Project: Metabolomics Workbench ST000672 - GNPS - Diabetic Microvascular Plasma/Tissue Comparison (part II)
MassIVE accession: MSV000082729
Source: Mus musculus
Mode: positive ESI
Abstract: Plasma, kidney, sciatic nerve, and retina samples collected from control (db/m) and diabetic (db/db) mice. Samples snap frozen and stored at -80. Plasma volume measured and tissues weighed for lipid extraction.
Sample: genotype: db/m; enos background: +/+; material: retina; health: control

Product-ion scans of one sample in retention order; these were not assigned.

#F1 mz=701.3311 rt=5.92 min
125.0015|7; 184.0715|100; 264.2712|7; 521.5090|15;
521.5314|15; 683.5596|17; 699.3214|6

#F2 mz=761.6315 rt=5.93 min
184.0726|35; 185.0769|2; 620.4728|3; 703.5738|100

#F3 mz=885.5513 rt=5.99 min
184.0751|1; 262.0504|4; 263.0531|1; 651.5333|37;
696.5153|1; 699.5323|3; 700.5359|29; 702.5131|1;
702.5435|1; 767.2993|1; 826.5176|1; 868.5222|6;
869.3730|1; 885.5499|100

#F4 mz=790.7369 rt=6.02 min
184.0730|22; 369.3521|54; 386.3795|2; 404.3897|16;
550.2903|3; 605.5455|29; 647.5073|3; 648.4998|4;
649.5143|100; 703.5720|4; 707.5388|4; 732.5484|66;
752.5761|3

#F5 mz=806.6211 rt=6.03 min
86.0974|3; 124.9997|9; 184.0725|100; 184.9613|3;
478.3282|2; 496.3387|3; 550.3282|2; 568.3379|3;
623.4995|2; 803.9943|16

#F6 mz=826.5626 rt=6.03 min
184.0749|28; 341.3071|15; 550.3424|5; 627.5339|100;
641.5447|15; 641.5652|6; 643.4730|19; 651.5345|45;
685.5193|77; 739.4498|8; 767.4585|27; 768.5475|9;
768.5761|8; 791.5122|13

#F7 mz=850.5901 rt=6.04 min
184.0732|6; 651.5357|15; 665.5490|100; 763.4545|4;
832.5971|3

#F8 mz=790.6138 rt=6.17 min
184.0732|2; 605.5493|8; 649.5176|100; 732.5526|13

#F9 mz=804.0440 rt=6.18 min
184.0721|94; 367.1923|9; 623.5032|21; 661.5095|11;
662.5137|80; 663.5131|34; 759.4074|26; 759.4355|9;
782.5591|84; 782.5912|62; 783.5600|100; 783.5963|48;
784.5739|54; 784.6105|32

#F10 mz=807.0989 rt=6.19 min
86.0981|3; 125.0001|7; 184.0730|100; 185.0751|2;
803.9882|4

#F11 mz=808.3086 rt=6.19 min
86.0985|2; 125.0002|6; 184.0734|100; 185.0762|38;
186.0779|14; 805.9846|10

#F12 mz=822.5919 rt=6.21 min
184.0736|12; 387.2903|1; 623.4999|5; 637.5533|10;
735.5651|1; 764.5229|5; 806.5754|1; 819.9681|1;
822.5921|100
